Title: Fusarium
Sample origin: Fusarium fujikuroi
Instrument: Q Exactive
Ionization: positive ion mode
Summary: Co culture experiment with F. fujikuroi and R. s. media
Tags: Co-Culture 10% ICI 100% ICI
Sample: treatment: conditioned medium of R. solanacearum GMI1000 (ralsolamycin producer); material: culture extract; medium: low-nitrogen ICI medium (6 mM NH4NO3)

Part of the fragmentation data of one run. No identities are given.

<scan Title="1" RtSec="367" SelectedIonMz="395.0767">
<mz>135.081 143.071 202.087 209.118 210.121 377.066 378.069 379.072 395.076</mz>
<relInt>8.1 3.1 8.4 33.0 5.3 100.0 25.4 3.8 4.1</relInt>
</scan>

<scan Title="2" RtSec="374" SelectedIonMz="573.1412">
<mz>70.066 85.029 117.055 135.081 147.044 151.039 173.096 231.065 232.069 337.253</mz>
<relInt>5.5 2.8 3.3 3.5 13.2 13.1 8.8 100.0 14.7 2.5</relInt>
</scan>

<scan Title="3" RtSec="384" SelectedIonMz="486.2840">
<mz>89.043 135.081 173.096 227.083 228.087 229.080 230.084 411.250 468.270 486.282</mz>
<relInt>9.6 18.0 3.9 8.6 4.4 34.0 5.2 4.1 2.6 100.0</relInt>
</scan>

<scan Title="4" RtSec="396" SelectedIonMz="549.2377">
<mz>70.066 71.070 101.061 117.055 127.087 135.081 151.039 173.096 227.083 549.236</mz>
<relInt>100.0 3.1 4.4 3.8 3.5 5.5 3.4 6.6 12.7 11.7</relInt>
</scan>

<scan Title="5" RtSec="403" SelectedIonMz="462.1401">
<mz>125.060 151.039 152.043 233.044 249.076 311.091 312.095 339.086 357.097 358.100</mz>
<relInt>11.6 100.0 9.1 4.5 5.5 17.6 3.6 12.0 16.8 3.6</relInt>
</scan>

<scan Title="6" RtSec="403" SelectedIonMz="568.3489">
<mz>76.040 207.102 227.143 319.242 337.253 338.257 412.285 413.288 430.296 436.172</mz>
<relInt>7.8 29.9 10.7 18.1 55.0 11.1 100.0 32.6 12.8 9.7</relInt>
</scan>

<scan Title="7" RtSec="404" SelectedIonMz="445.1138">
<mz>125.060 151.039 152.042 207.066 233.044 249.076 311.091 312.095 339.086 357.097</mz>
<relInt>9.3 100.0 9.1 3.8 4.3 4.5 19.4 3.8 12.8 5.3</relInt>
</scan>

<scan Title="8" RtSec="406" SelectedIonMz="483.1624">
<mz>135.081 173.096 191.107 227.083 228.087 229.080 313.070 335.237 410.269 428.280</mz>
<relInt>48.2 11.3 9.1 100.0 11.6 23.1 9.3 26.0 18.5 14.8</relInt>
</scan>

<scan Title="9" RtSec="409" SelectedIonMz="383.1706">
<mz>73.066 86.097 101.060 105.071 115.076 116.079 121.065 141.016 285.131 341.066</mz>
<relInt>5.4 3.3 3.9 3.2 100.0 6.9 4.0 3.9 27.3 4.9</relInt>
</scan>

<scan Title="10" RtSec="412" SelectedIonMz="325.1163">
<mz>101.060 105.071 115.076 135.081 213.074 222.089 255.084 281.126 282.130 325.116</mz>
<relInt>3.3 3.9 4.0 6.2 5.4 16.7 3.3 100.0 19.7 10.4</relInt>
</scan>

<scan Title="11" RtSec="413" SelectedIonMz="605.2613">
<mz>114.055 198.092 200.107 226.086 232.097 244.097 245.100 285.124 303.134 470.288</mz>
<relInt>36.4 8.7 9.2 11.9 6.8 100.0 15.9 6.7 18.9 6.8</relInt>
</scan>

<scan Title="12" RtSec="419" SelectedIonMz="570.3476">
<mz>105.038 123.048 180.069 319.242 337.253 338.256 394.274 395.277 412.284 413.288</mz>
<relInt>100.0 31.9 7.4 9.2 20.8 6.1 22.0 7.0 16.3 5.2</relInt>
</scan>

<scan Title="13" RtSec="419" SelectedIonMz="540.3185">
<mz>135.081 173.096 191.107 209.118 210.121 281.175 283.154 284.158 337.252 355.263</mz>
<relInt>94.6 37.5 24.9 100.0 14.9 39.7 72.6 12.6 11.0 27.8</relInt>
</scan>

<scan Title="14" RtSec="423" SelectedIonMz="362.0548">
<mz>297.077 299.092 301.071 302.074 310.047 311.050 325.071 326.074 327.077 343.081</mz>
<relInt>2.8 3.2 24.2 8.3 14.3 5.1 100.0 40.6 7.7 4.8</relInt>
</scan>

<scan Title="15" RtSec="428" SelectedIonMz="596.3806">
<mz>76.040 135.081 158.081 173.096 227.143 319.242 337.253 338.256 412.285 413.288</mz>
<relInt>14.1 12.7 14.7 17.1 11.4 23.7 57.7 24.8 100.0 33.0</relInt>
</scan>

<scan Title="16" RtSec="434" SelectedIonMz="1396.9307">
<mz>158.081 227.143 319.242 337.252 338.256 412.284 413.287 430.295 431.298 448.305</mz>
<relInt>2.2 2.4 7.5 27.9 5.7 100.0 22.8 31.8 7.5 4.7</relInt>
</scan>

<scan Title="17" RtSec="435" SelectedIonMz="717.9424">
<mz>319.242 337.253 338.256 412.285 413.288 430.295 504.263 505.266 506.269 522.274</mz>
<relInt>5.8 16.6 4.7 39.6 11.9 7.8 100.0 31.7 6.5 3.1</relInt>
</scan>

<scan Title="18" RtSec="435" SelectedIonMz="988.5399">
<mz>412.285 502.218 504.224 505.224 506.224 521.239 522.236 523.235 524.235 525.237</mz>
<relInt>5.0 6.2 9.7 17.3 8.0 4.9 56.3 100.0 50.7 6.2</relInt>
</scan>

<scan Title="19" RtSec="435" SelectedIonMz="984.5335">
<mz>412.284 483.207 484.211 501.217 502.222 504.203 518.348 519.230 519.348 520.235</mz>
<relInt>10.7 53.9 21.6 100.0 53.3 10.8 49.4 40.3 16.3 67.4</relInt>
</scan>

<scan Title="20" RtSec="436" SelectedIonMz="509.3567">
<mz>76.040 158.081 227.143 319.242 337.253 338.256 412.285 413.288 430.295 474.261</mz>
<relInt>6.8 7.9 7.6 19.7 51.2 11.9 100.0 23.0 13.5 6.0</relInt>
</scan>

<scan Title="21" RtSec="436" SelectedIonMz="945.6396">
<mz>90.056 319.243 335.237 337.253 410.269 412.285 426.300 427.304 428.278 444.311</mz>
<relInt>17.7 12.0 12.5 37.1 13.9 32.6 100.0 28.4 21.0 17.5</relInt>
</scan>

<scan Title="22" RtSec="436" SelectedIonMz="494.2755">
<mz>158.081 227.143 319.242 337.253 338.256 412.285 413.288 430.295 484.212 486.213</mz>
<relInt>8.6 8.5 20.1 54.6 14.9 100.0 32.0 15.9 10.2 7.8</relInt>
</scan>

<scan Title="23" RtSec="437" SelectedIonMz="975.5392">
<mz>337.253 412.285 413.288 430.295 456.249 474.208 474.260 475.263 492.222 847.520</mz>
<relInt>30.2 69.0 18.9 16.5 19.6 50.7 100.0 27.4 33.7 25.0</relInt>
</scan>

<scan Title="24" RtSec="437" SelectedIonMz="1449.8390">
<mz>412.284 483.207 484.210 501.218 502.221 504.198 518.238 519.228 520.234 521.238</mz>
<relInt>9.2 32.6 10.8 100.0 29.5 6.5 5.7 76.8 60.0 5.7</relInt>
</scan>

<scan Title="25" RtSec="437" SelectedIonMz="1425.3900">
<mz>337.253 412.285 413.288 430.295 431.299 520.235 521.238 522.236 523.235 524.235</mz>
<relInt>25.4 99.0 29.3 42.9 12.4 39.3 14.5 58.3 100.0 48.9</relInt>
</scan>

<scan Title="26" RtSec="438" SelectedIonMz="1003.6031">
<mz>227.144 319.242 337.253 338.256 412.285 413.288 430.296 518.348 519.351 540.221</mz>
<relInt>7.7 17.3 50.3 17.0 100.0 36.0 10.8 10.1 7.0 19.5</relInt>
</scan>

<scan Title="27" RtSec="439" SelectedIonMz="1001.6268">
<mz>76.040 158.081 227.143 319.242 337.253 338.255 412.285 413.288 430.295 518.348</mz>
<relInt>5.2 5.6 6.3 16.2 44.7 8.7 100.0 22.5 11.9 13.2</relInt>
</scan>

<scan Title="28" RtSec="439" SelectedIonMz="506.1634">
<mz>151.039 152.043 504.265</mz>
<relInt>100.0 8.6 17.1</relInt>
</scan>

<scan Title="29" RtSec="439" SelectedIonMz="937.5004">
<mz>337.253 338.256 412.285 413.289 414.291 415.294 472.194 473.196 488.298 489.301</mz>
<relInt>12.1 10.8 17.2 20.5 20.6 13.6 100.0 29.7 83.2 26.9</relInt>
</scan>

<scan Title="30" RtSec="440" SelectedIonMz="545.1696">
<mz>148.043 151.039 173.097 297.089 298.093 382.141 383.149 384.153 416.130 545.172</mz>
<relInt>3.9 3.1 3.5 12.7 3.0 22.4 100.0 27.1 6.7 16.4</relInt>
</scan>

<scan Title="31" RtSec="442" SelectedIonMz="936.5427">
<mz>338.257 412.285 413.290 414.291 471.235 472.189 472.240 488.298 489.302 490.303</mz>
<relInt>2.8 5.4 5.5 5.0 71.4 4.4 14.6 100.0 27.5 3.0</relInt>
</scan>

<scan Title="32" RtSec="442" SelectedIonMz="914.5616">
<mz>76.040 158.081 209.133 227.143 319.242 337.253 338.256 412.285 413.288 430.295</mz>
<relInt>5.6 5.8 4.5 5.8 15.9 47.2 12.2 100.0 29.3 13.1</relInt>
</scan>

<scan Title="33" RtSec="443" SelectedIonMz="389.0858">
<mz>149.024 209.133 227.143 319.242 329.066 330.069 331.072 337.253 354.279</mz>
<relInt>9.4 2.1 3.1 5.1 100.0 19.8 2.3 11.2 11.8</relInt>
</scan>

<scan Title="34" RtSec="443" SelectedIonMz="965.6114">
<mz>319.242 337.253 338.256 412.285 413.288 430.295 464.282 488.298 500.227 501.225</mz>
<relInt>13.7 42.6 10.5 100.0 28.2 16.1 15.0 5.3 14.2 7.3</relInt>
</scan>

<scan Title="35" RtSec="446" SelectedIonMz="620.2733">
<mz>86.061 151.039 173.097 227.084 486.253 487.257 488.259 504.263 505.269 620.278</mz>
<relInt>6.0 4.1 5.6 4.5 100.0 31.0 5.2 47.0 9.7 16.9</relInt>
</scan>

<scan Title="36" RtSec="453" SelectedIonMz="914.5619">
<mz>76.040 158.081 227.143 319.242 337.253 338.256 412.285 413.288 430.296 471.236</mz>
<relInt>6.4 6.1 7.4 18.8 48.2 11.7 100.0 28.5 11.7 4.7</relInt>
</scan>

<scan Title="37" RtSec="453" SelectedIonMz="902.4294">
<mz>218.043 267.136 335.126 406.161 436.173 437.177 454.184 455.187 471.236 472.241</mz>
<relInt>10.1 17.1 4.3 3.3 18.2 4.4 100.0 26.5 28.9 8.0</relInt>
</scan>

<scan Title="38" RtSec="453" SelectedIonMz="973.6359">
<mz>76.040 158.081 227.143 319.242 337.253 338.256 412.285 413.288 430.295 526.242</mz>
<relInt>4.6 5.9 4.9 14.4 42.6 11.0 100.0 26.3 15.3 5.1</relInt>
</scan>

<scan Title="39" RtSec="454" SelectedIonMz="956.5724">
<mz>76.040 158.081 209.134 227.143 319.242 337.253 338.256 412.285 413.288 430.295</mz>
<relInt>6.4 6.7 4.4 6.5 17.8 46.7 10.4 100.0 27.1 10.9</relInt>
</scan>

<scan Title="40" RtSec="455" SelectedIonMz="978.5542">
<mz>337.254 412.285 413.289 470.288 471.235 471.289 472.241 486.253 530.309 531.312</mz>
<relInt>3.1 6.1 4.8 26.4 100.0 6.0 29.0 2.8 73.2 23.4</relInt>
</scan>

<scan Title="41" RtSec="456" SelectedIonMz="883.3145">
<mz>367.081 377.063 403.043 404.046 435.069 436.073 436.168 454.184 471.233</mz>
<relInt>2.8 11.0 100.0 21.0 26.3 5.9 5.9 4.7 6.7</relInt>
</scan>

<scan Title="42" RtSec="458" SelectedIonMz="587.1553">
<mz>120.081 121.065 135.081 147.044 151.039 152.043 166.087 173.096 231.065 232.069</mz>
<relInt>3.5 2.7 6.2 13.4 28.2 2.9 3.9 4.9 100.0 14.7</relInt>
</scan>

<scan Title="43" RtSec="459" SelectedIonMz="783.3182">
<mz>71.087 272.081 273.084 367.082 454.183 470.179 471.236 472.242</mz>
<relInt>2.7 100.0 17.6 2.7 2.7 2.0 51.4 13.9</relInt>
</scan>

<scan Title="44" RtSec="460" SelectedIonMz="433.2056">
<mz>135.081 185.133 196.061 213.128 214.131 241.122 242.126 265.123 273.149 338.256</mz>
<relInt>8.3 9.5 12.7 35.6 6.5 100.0 21.7 6.8 18.6 7.7</relInt>
</scan>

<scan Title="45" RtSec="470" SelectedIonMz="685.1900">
<mz>115.076 135.081 241.047 245.079 261.007 329.100 330.104 331.110 337.253 412.283</mz>
<relInt>2.0 2.6 12.1 2.2 2.4 100.0 22.7 2.4 2.0 2.3</relInt>
</scan>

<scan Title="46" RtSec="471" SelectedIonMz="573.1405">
<mz>151.039 152.042 191.034 337.253 339.086 365.066 379.082 412.284 413.287 421.091</mz>
<relInt>100.0 8.0 12.4 9.6 14.7 10.7 15.9 14.6 7.1 11.6</relInt>
</scan>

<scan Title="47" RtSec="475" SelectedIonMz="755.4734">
<mz>239.179 285.185 286.188 303.196 304.199 331.191 335.237 353.248 354.251 371.258</mz>
<relInt>17.7 100.0 20.9 71.2 14.6 26.5 19.0 37.8 11.2 14.5</relInt>
</scan>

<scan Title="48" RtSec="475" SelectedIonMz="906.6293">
<mz>319.242 337.253 338.256 355.263 429.300 430.303 447.310 448.314 464.283 500.227</mz>
<relInt>4.2 20.6 4.8 3.8 100.0 30.9 76.8 23.2 8.2 7.0</relInt>
</scan>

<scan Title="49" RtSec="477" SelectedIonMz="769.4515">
<mz>245.154 271.169 272.172 299.164 317.226 335.237 353.248 354.251 361.164 371.258</mz>
<relInt>10.7 100.0 17.9 55.9 11.3 21.9 57.7 16.4 17.4 23.3</relInt>
</scan>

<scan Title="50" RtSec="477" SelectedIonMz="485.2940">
<mz>79.022 175.124 227.083 319.242 337.253 338.256 353.247 429.300 430.303 481.247</mz>
<relInt>100.0 11.2 33.2 12.1 22.7 11.5 18.8 33.8 27.1 7.8</relInt>
</scan>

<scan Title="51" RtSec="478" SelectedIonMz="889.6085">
<mz>319.242 337.253 412.285 413.288 429.303 430.298 431.299 447.312 448.308 482.217</mz>
<relInt>10.4 38.1 100.0 25.7 43.6 55.0 12.3 13.9 14.1 18.6</relInt>
</scan>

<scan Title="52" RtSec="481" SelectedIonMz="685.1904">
<mz>115.076 151.039 173.096 241.047 242.051 271.206 317.212 329.100 330.106 331.111</mz>
<relInt>8.2 4.1 3.9 39.8 5.5 4.0 5.1 100.0 33.1 5.2</relInt>
</scan>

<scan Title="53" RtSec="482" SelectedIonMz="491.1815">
<mz>135.081 173.096 209.117 210.121 229.080 230.084 307.154 455.204 456.206 491.181</mz>
<relInt>20.1 5.8 69.0 6.3 8.8 8.7 5.6 43.8 9.9 100.0</relInt>
</scan>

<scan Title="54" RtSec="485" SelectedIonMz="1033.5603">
<mz>436.173 437.176 466.330 484.344 520.363 560.356 561.359 562.363</mz>
<relInt>35.3 8.9 3.5 3.5 3.3 100.0 36.8 5.7</relInt>
</scan>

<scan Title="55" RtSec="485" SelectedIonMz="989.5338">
<mz>452.168 453.171 454.182 560.356 561.359 562.362</mz>
<relInt>21.8 5.5 3.0 100.0 27.1 3.1</relInt>
</scan>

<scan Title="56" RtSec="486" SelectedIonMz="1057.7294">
<mz>337.253 412.284 466.332 467.335 484.342 485.346 502.352 503.356 520.363 521.367</mz>
<relInt>11.0 8.2 24.6 7.6 21.9 6.2 23.6 7.4 100.0 32.7</relInt>
</scan>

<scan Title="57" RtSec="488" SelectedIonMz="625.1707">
<mz>105.034 221.096 249.091 250.094 314.129 337.253 412.284 505.267</mz>
<relInt>18.5 11.5 100.0 18.0 5.2 2.5 3.4 2.0</relInt>
</scan>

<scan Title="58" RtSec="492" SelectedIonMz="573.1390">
<mz>151.039 191.034 337.252 339.086 365.066 379.081 412.285 413.288 421.092 571.252</mz>
<relInt>100.0 11.6 9.5 14.2 10.6 15.2 14.4 9.0 10.5 14.8</relInt>
</scan>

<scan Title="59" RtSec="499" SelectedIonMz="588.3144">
<mz>135.081 173.097 229.080 452.279 470.288 471.291 472.297 588.310</mz>
<relInt>2.1 2.6 2.5 2.4 100.0 30.9 3.8 80.2</relInt>
</scan>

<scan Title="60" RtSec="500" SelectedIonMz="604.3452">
<mz>173.096 486.253 487.257 504.263 505.267 542.346 544.325 545.328 546.332 604.352</mz>
<relInt>2.4 22.4 6.6 7.6 2.2 5.2 100.0 34.4 5.2 97.5</relInt>
</scan>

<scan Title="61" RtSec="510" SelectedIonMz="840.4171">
<mz>133.065 135.081 159.081 173.096 191.107 209.118 210.121 233.117 325.179 493.258</mz>
<relInt>8.9 85.1 9.0 32.8 14.5 100.0 12.9 15.2 21.4 20.3</relInt>
</scan>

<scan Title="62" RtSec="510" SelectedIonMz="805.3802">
<mz>133.065 135.081 136.084 159.080 173.096 191.107 209.118 210.121 233.117 325.180</mz>
<relInt>9.5 98.6 7.9 12.0 38.5 17.7 100.0 12.4 12.9 15.9</relInt>
</scan>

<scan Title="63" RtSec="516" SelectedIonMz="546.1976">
<mz>151.039 152.043 171.065 173.096 259.060 287.055 315.050 393.097 421.092 439.102</mz>
<relInt>100.0 8.3 5.9 6.2 6.8 19.4 15.7 15.9 8.8 7.5</relInt>
</scan>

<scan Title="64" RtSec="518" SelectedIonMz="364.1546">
<mz>73.066 90.092 101.060 105.071 115.076 121.065 129.091 262.180 347.160 364.152</mz>
<relInt>44.8 58.0 70.7 78.8 100.0 48.3 72.4 39.2 33.9 60.7</relInt>
</scan>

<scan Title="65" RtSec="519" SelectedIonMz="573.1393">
<mz>151.039 191.034 337.253 339.086 339.268 379.081 412.284 413.288 421.091 501.322</mz>
<relInt>100.0 10.4 14.8 13.7 12.4 16.0 18.2 9.9 12.3 13.2</relInt>
</scan>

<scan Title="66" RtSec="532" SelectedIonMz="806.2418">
<mz>135.081 151.039 209.117 290.100 375.048 376.051 436.172 438.187 454.183 455.186</mz>
<relInt>12.3 9.7 7.9 11.9 100.0 18.2 5.5 3.7 47.7 12.7</relInt>
</scan>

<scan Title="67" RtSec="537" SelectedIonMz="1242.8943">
<mz>337.252 355.263 356.266 373.274 374.277 391.284 426.321</mz>
<relInt>4.5 100.0 23.2 86.2 18.2 4.5 7.9</relInt>
</scan>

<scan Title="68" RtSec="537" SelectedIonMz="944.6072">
<mz>76.040 158.081 209.133 227.143 319.242 337.253 338.256 355.264 412.285 413.288</mz>
<relInt>6.2 6.0 4.8 7.5 20.0 51.4 13.5 8.5 100.0 29.3</relInt>
</scan>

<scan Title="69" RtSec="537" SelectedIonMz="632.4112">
<mz>245.154 337.252 355.263 356.266 357.270 373.274 447.242 448.246 465.252 466.257</mz>
<relInt>4.2 6.2 100.0 25.9 4.8 10.7 23.8 8.1 46.0 12.5</relInt>
</scan>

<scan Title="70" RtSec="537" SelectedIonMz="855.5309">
<mz>337.253 355.263 382.164 412.285 430.294 447.248 448.251 465.253 466.256 855.529</mz>
<relInt>14.8 18.0 7.0 38.1 6.5 100.0 24.8 76.2 20.6 17.6</relInt>
</scan>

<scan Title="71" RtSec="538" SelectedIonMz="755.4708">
<mz>283.169 284.172 301.180 311.164 329.175 346.199 347.184 355.263 356.266 373.274</mz>
<relInt>43.1 9.8 20.4 16.0 14.8 11.4 8.1 100.0 27.5 14.2</relInt>
</scan>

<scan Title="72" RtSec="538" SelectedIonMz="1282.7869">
<mz>430.192 445.189 447.203 448.203 465.213 466.213 484.223 873.500 874.501 875.502</mz>
<relInt>47.9 58.8 51.7 59.5 32.2 48.1 58.1 48.6 100.0 63.4</relInt>
</scan>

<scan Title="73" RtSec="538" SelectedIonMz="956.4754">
<mz>151.039 267.136 436.173 437.176 438.186 543.293 544.297</mz>
<relInt>10.1 4.8 100.0 25.1 7.8 56.4 15.6</relInt>
</scan>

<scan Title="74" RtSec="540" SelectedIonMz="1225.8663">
<mz>337.254 355.263 356.266 373.274 374.276 465.250 722.344</mz>
<relInt>3.8 100.0 23.6 33.0 6.1 2.2 2.2</relInt>
</scan>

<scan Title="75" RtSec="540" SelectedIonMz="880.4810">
<mz>226.032 355.263 417.174 436.177 454.185 455.187 470.287 472.194 473.196 473.286</mz>
<relInt>6.0 8.6 4.0 3.6 9.6 3.6 4.3 100.0 25.9 11.9</relInt>
</scan>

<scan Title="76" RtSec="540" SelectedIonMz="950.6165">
<mz>337.252 355.263 356.266 373.274 374.277 489.284 543.294</mz>
<relInt>5.0 100.0 25.1 14.2 4.0 4.1 6.0</relInt>
</scan>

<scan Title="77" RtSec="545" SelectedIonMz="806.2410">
<mz>170.045 318.149 393.058 394.061 436.173 437.176 438.183</mz>
<relInt>2.1 5.5 61.1 11.1 100.0 25.4 4.4</relInt>
</scan>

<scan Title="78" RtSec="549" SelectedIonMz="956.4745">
<mz>267.136 436.173 437.176 438.189 454.184 507.238 508.236 526.242 543.293 544.296</mz>
<relInt>3.6 91.3 24.2 15.9 6.8 3.4 4.0 11.9 100.0 28.8</relInt>
</scan>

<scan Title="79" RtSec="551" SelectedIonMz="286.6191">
<mz>119.086 147.081 165.091 184.064 193.070 202.075 211.081 239.059 266.106 275.112</mz>
<relInt>9.8 24.1 9.6 11.4 12.2 100.0 58.9 19.5 13.0 37.2</relInt>
</scan>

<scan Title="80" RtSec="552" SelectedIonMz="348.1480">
<mz>147.081 165.091 166.095 184.064 193.070 202.075 211.081 239.059 266.106 275.112</mz>
<relInt>13.2 21.9 11.9 14.8 12.9 91.6 56.1 10.4 33.3 100.0</relInt>
</scan>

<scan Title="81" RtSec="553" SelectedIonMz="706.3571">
<mz>139.076 165.091 166.095 181.086 182.090 345.170</mz>
<relInt>10.2 100.0 10.2 23.2 2.5 3.6</relInt>
</scan>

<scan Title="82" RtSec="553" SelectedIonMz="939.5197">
<mz>76.040 209.133 213.128 227.143 319.242 336.160 337.253 338.256 412.285 413.288</mz>
<relInt>7.9 8.2 10.6 8.2 20.4 8.4 52.4 13.6 100.0 27.5</relInt>
</scan>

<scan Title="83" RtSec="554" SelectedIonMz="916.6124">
<mz>76.040 158.081 209.133 227.143 319.242 337.253 338.256 412.285 413.288 430.295</mz>
<relInt>5.1 4.7 4.5 5.6 13.9 42.8 11.5 100.0 29.5 4.2</relInt>
</scan>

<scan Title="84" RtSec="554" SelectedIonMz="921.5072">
<mz>76.040 185.133 209.133 213.128 227.143 319.242 337.253 338.256 412.285 413.288</mz>
<relInt>9.6 8.0 10.4 18.5 11.4 26.0 60.4 15.2 100.0 28.4</relInt>
</scan>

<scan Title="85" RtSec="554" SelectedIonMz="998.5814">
<mz>76.040 158.081 209.133 227.143 319.242 320.246 337.253 338.256 412.285 413.288</mz>
<relInt>5.9 6.7 7.3 9.5 20.6 5.0 52.2 12.5 100.0 25.7</relInt>
</scan>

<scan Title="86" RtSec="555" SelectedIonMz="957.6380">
<mz>76.040 158.081 227.143 319.242 337.253 338.256 412.285 413.288 414.292 472.305</mz>
<relInt>5.1 4.7 6.0 14.5 42.1 12.0 100.0 32.8 4.7 4.5</relInt>
</scan>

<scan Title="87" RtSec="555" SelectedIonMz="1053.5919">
<mz>337.253 412.284 486.253 487.257 502.222 504.271 530.310 546.275 547.278 548.281</mz>
<relInt>3.3 4.7 39.7 11.3 4.8 9.8 3.3 100.0 31.2 3.7</relInt>
</scan>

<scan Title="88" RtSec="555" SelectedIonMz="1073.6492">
<mz>337.253 339.268 412.285 413.288 414.300 415.303 504.224 505.224 506.225 507.227</mz>
<relInt>17.0 19.0 31.0 9.6 88.7 24.0 25.5 100.0 50.3 11.2</relInt>
</scan>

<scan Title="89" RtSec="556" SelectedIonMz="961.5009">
<mz>313.273 337.252 338.255 412.285 413.288 454.183 470.288 471.290 530.309 531.312</mz>
<relInt>3.8 7.5 3.0 15.2 7.9 4.6 33.8 9.2 100.0 30.5</relInt>
</scan>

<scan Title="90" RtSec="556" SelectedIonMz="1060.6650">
<mz>319.242 337.253 338.257 412.285 413.288 430.295 474.260 475.267 552.290 553.294</mz>
<relInt>8.3 27.3 8.0 100.0 27.6 6.8 27.6 10.5 31.8 11.2</relInt>
</scan>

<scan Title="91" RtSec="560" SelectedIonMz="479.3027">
<mz>134.118 217.170 253.146 255.143 339.290 353.247 436.285 437.288 438.283 479.303</mz>
<relInt>9.1 12.8 40.5 7.5 22.4 7.1 100.0 28.7 26.1 42.4</relInt>
</scan>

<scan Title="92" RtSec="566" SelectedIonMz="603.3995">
<mz>121.065 122.068 173.096 229.080 319.242 337.253 338.256 412.285 532.343 533.345</mz>
<relInt>100.0 7.7 3.0 4.1 4.0 17.0 4.6 7.2 23.8 10.4</relInt>
</scan>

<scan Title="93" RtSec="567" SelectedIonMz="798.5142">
<mz>76.040 158.081 215.180 321.258 331.191 339.268 340.272 414.300 415.304 472.303</mz>
<relInt>5.3 3.9 4.4 9.2 3.4 22.4 5.9 100.0 28.8 5.0</relInt>
</scan>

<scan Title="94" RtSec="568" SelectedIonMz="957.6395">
<mz>319.242 337.252 412.284 413.287 414.300 415.303 489.227 506.239 507.240 508.239</mz>
<relInt>17.2 49.7 100.0 27.9 58.4 16.3 23.2 19.4 58.7 36.4</relInt>
</scan>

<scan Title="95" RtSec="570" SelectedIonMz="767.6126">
<mz>60.045 135.081 282.279 283.283 300.290 301.294 318.300 319.304 414.300</mz>
<relInt>34.2 2.3 13.0 2.4 24.2 3.8 100.0 19.1 2.2</relInt>
</scan>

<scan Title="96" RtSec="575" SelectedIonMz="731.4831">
<mz>60.045 151.039 270.279 282.279 283.283 300.290 301.294 318.301 319.304</mz>
<relInt>77.3 3.9 2.3 27.4 5.1 38.3 7.2 100.0 18.4</relInt>
</scan>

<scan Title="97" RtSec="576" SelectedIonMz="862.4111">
<mz>185.133 213.128 239.107 265.122 306.149 318.149 334.144 336.160 364.154 414.300</mz>
<relInt>48.2 100.0 46.8 57.3 43.1 48.0 44.8 53.4 78.7 76.0</relInt>
</scan>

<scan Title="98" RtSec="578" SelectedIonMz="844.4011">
<mz>211.112 213.128 239.107 318.149 336.160 364.154 378.170 382.164 396.181 436.173</mz>
<relInt>33.9 79.1 51.1 29.7 49.3 100.0 50.0 53.0 37.8 30.3</relInt>
</scan>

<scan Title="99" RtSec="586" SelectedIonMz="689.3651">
<mz>134.097 135.100 218.154 219.157 246.149 247.152 470.289 471.292 542.344 556.358</mz>
<relInt>100.0 8.8 22.5 3.8 26.7 4.9 8.2 3.3 3.1 3.1</relInt>
</scan>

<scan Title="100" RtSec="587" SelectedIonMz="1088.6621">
<mz>227.143 319.242 320.245 337.253 338.256 412.285 413.288 430.295 470.288 500.301</mz>
<relInt>3.4 10.3 2.5 38.2 10.3 100.0 28.8 5.8 3.8 7.6</relInt>
</scan>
